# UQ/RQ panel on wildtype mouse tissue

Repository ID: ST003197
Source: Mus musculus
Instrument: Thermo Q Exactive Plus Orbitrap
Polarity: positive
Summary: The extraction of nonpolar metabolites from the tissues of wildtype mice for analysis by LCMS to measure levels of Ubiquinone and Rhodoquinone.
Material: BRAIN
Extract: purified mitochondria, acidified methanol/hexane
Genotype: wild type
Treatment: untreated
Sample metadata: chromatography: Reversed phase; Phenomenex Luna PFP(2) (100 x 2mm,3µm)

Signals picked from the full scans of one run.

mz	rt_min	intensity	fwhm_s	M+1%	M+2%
681.326	0.50	6.5e4	1	-	-
693.177	0.50	5.7e4	1	-	-
671.119	0.50	4.0e4	1	-	-
840.551	0.50	3.8e4	2	-	-
661.237	0.50	7.3e4	1	-	-
625.191	0.50	4.3e4	1	-	-
883.957	0.51	7.4e4	1	71	-
667.238	0.51	6.7e4	1	65	-
899.329	0.51	5.9e4	1	-	-
833.583	0.51	4.0e4	1	-	-
636.328	0.51	9.5e4	2	-	-
819.318	0.51	7.5e4	1	-	-
760.285	0.51	6.4e4	3	-	-
974.674	0.51	5.0e4	2	-	-
971.679	0.51	4.9e4	1	-	-
725.783	0.51	3.8e4	1	-	-
994.689	0.51	1.3e5	2	68	-
972.371	0.51	9.8e4	1	79	-
993.013	0.51	6.1e4	1	-	-
876.960	0.51	4.9e4	1	-	-
637.343	0.51	4.9e4	1	-	-
749.531	0.51	4.5e4	1	-	-
744.270	0.51	4.2e4	1	-	-
675.225	0.51	4.2e4	1	-	-
897.354	0.51	3.9e4	1	-	-
715.510	0.51	1.4e5	1	-	-
715.562	0.51	1.4e5	1	32	-
618.236	0.51	1.3e5	1	49	-
715.040	0.51	1.3e5	1	-	-
861.317	0.51	8.0e4	1	72	-
625.205	0.51	7.7e4	1	-	-
836.849	0.51	7.0e4	1	-	-
857.328	0.51	5.6e4	0	-	-
732.344	0.51	5.4e4	1	-	-
980.020	0.51	5.4e4	1	156	-
961.394	0.51	4.7e4	1	-	-
737.010	0.51	4.5e4	1	89	-
991.008	0.51	3.8e4	1	-	-
973.867	0.51	3.4e4	1	-	-
607.242	0.51	1.4e5	1	76	-
991.346	0.51	1.3e5	1	33	30
737.785	0.51	1.2e5	1	28	-
767.208	0.51	7.9e4	1	-	-
872.965	0.51	7.5e4	1	75	-
992.683	0.51	7.3e4	1	-	-
715.799	0.51	6.6e4	1	-	-
999.003	0.51	5.5e4	1	77	-
997.377	0.51	5.2e4	1	-	-
987.636	0.51	4.9e4	3	-	-
981.372	0.51	4.9e4	1	-	-
764.223	0.51	4.5e4	1	-	-
944.904	0.51	3.6e4	1	104	-
745.270	0.51	3.6e4	1	-	-
777.255	0.51	3.5e4	3	-	-
970.677	0.52	1.2e5	2	-	-
856.843	0.52	6.7e4	1	-	-
996.674	0.52	6.3e4	2	-	-
986.658	0.52	6.2e4	1	-	-
992.004	0.52	6.1e4	1	-	-
760.877	0.52	5.0e4	2	-	-
959.637	0.52	4.5e4	2	-	-
871.964	0.52	4.0e4	1	-	-
757.243	0.52	3.8e4	1	-	-
891.949	0.52	3.7e4	1	-	-
619.248	0.52	3.2e4	1	-	-
737.564	0.52	8.6e4	2	-	-
879.957	0.52	6.3e4	1	67	-
781.285	0.52	5.2e4	2	-	-
637.337	0.52	4.3e4	2	-	-
988.652	0.52	5.9e4	1	-	-
634.857	0.52	3.8e4	2	-	-
997.360	0.52	4.5e4	1	-	-
898.723	0.52	3.8e4	1	-	-
902.746	0.53	7.3e4	1	-	-
839.533	0.53	6.7e4	1	-	-
791.208	0.53	5.5e4	2	-	-
833.593	0.53	4.6e4	1	-	-
802.556	0.53	4.4e4	2	-	-
738.550	0.53	4.1e4	1	58	-
930.607	0.53	3.7e4	2	-	-
805.564	0.53	3.5e4	1	-	-
854.576	0.53	6.7e4	2	-	-
764.616	0.53	3.8e4	2	-	-
878.564	0.53	3.4e4	1	-	-
671.118	0.53	3.2e4	2	-	-
855.566	0.53	3.2e4	1	-	-
856.529	0.53	3.9e4	1	-	-
978.614	0.53	3.3e4	1	-	-
929.604	0.53	4.9e4	3	-	-
890.590	0.53	4.7e4	1	-	-
886.561	0.53	4.7e4	3	-	-
997.668	0.53	3.7e4	1	-	-
907.612	0.54	7.1e4	2	-	-
703.309	0.54	4.9e4	2	-	-
877.567	0.54	3.7e4	3	-	-
752.233	0.54	3.5e4	1	-	-
611.188	0.54	6.0e4	2	-	-
886.549	0.54	4.2e4	1	-	-
765.523	0.54	3.4e4	3	-	-
736.261	0.54	6.7e4	1	-	-
775.234	0.55	8.1e4	1	-	-
625.188	0.55	5.0e4	2	30	-
760.223	0.55	6.3e4	6	-	-
797.216	0.55	3.9e4	1	-	-
693.099	0.55	3.6e4	1	25	54
608.238	0.56	3.5e4	2	30	-
788.537	0.57	9.9e4	3	-	-
834.503	0.57	8.7e4	1	-	-
834.525	0.57	9.0e4	1	-	-
850.478	0.58	4.9e4	6	-	-
789.541	0.58	5.3e4	3	-	-
943.489	0.58	4.0e4	3	-	-
828.514	0.58	4.4e4	3	-	-
931.522	0.58	4.4e4	3	-	-
924.502	0.58	3.9e4	4	-	-
842.460	0.58	3.3e4	4	-	-
929.584	0.59	3.5e4	1	-	-
820.512	0.59	4.3e4	1	-	-
950.527	0.59	3.5e4	3	-	-
925.510	0.59	9.4e4	7	-	-
866.451	0.59	7.8e4	7	55	-
874.482	0.59	5.6e4	6	-	-
890.435	0.59	5.3e4	2	-	-
858.538	0.59	1.5e5	2	-	-
942.481	0.60	5.5e4	7	64	-
789.531	0.60	4.8e4	1	-	-
933.537	0.60	3.6e4	4	-	-
834.516	0.60	8.9e4	1	-	-
957.500	0.60	4.7e4	3	-	-
881.507	0.60	4.4e4	6	-	-
857.528	0.60	4.1e4	7	-	-
759.569	0.60	5.2e4	2	-	-
862.527	0.60	3.5e4	3	-	-
907.593	0.60	6.2e4	3	-	-
875.495	0.60	3.4e4	5	-	-
859.540	0.61	1.1e5	6	-	-
941.480	0.61	9.6e4	8	-	-
830.480	0.61	9.6e4	3	-	-
856.521	0.61	8.3e4	8	-	-
880.516	0.61	5.3e4	2	-	-
835.518	0.61	4.3e4	2	-	-
860.517	0.61	1.0e5	7	-	-
868.470	0.61	9.8e4	8	56	-
839.543	0.61	8.3e4	7	-	-
822.462	0.61	5.6e4	2	-	-
952.538	0.61	7.7e4	2	65	-
800.539	0.61	7.6e4	4	-	-
908.506	0.61	4.3e4	3	-	-
600.507	0.61	3.7e4	7	-	-
840.557	0.62	7.0e4	3	56	-
688.345	0.62	5.4e4	2	-	-
892.481	0.62	5.1e4	8	-	-
765.520	0.62	4.0e4	2	-	-
852.502	0.62	9.1e4	7	48	-
803.573	0.62	3.4e4	6	-	-
759.581	0.62	9.4e4	2	-	-
877.543	0.62	5.5e4	3	-	-
727.547	0.62	5.3e4	36	-	-
829.527	0.62	4.6e4	5	-	-
844.504	0.62	3.6e4	2	-	-
830.497	0.63	1.0e5	5	-	-
859.524	0.63	1.0e5	1	-	-
886.560	0.63	5.5e4	7	-	-
748.514	0.63	1.2e5	6	-	-
828.533	0.63	4.7e4	5	-	-
738.545	0.63	4.5e4	26	-	-
769.848	0.63	3.7e4	21	-	-
840.548	0.63	6.9e4	4	-	-
818.593	0.63	4.8e4	3	-	-
805.562	0.63	4.0e4	3	-	-
751.547	0.63	9.6e4	16	-	-
876.542	0.63	9.1e4	3	-	-
764.511	0.63	8.0e4	7	-	-
822.459	0.63	6.0e4	1	-	-
765.529	0.63	3.6e4	1	-	-
824.467	0.63	3.5e4	2	-	-
912.572	0.63	5.2e4	11	-	-
776.789	0.64	5.2e4	37	-	-
881.517	0.64	3.4e4	1	-	-
884.545	0.64	1.4e5	8	-	-
636.546	0.64	8.4e4	68	-	-
692.525	0.64	6.3e4	36	-	-
600.502	0.64	3.9e4	6	-	-
749.521	0.64	7.7e4	172	-	-
831.481	0.64	6.2e4	6	-	-
903.591	0.64	5.4e4	7	-	-
820.609	0.64	6.3e4	2	-	-
846.471	0.64	5.2e4	6	-	-
729.579	0.64	4.3e4	12	-	-
792.857	0.65	4.0e4	7	-	-
878.565	0.65	3.8e4	2	-	-
768.784	0.65	7.5e4	6	-	-
878.552	0.65	3.8e4	3	-	-
748.534	0.65	1.0e5	2	-	-
850.464	0.65	4.0e4	1	-	-
943.500	0.65	3.5e4	2	-	-
859.539	0.65	8.6e4	3	-	-
772.575	0.65	7.7e4	8	-	-
822.463	0.65	6.2e4	1	-	-
861.522	0.65	4.5e4	5	-	-
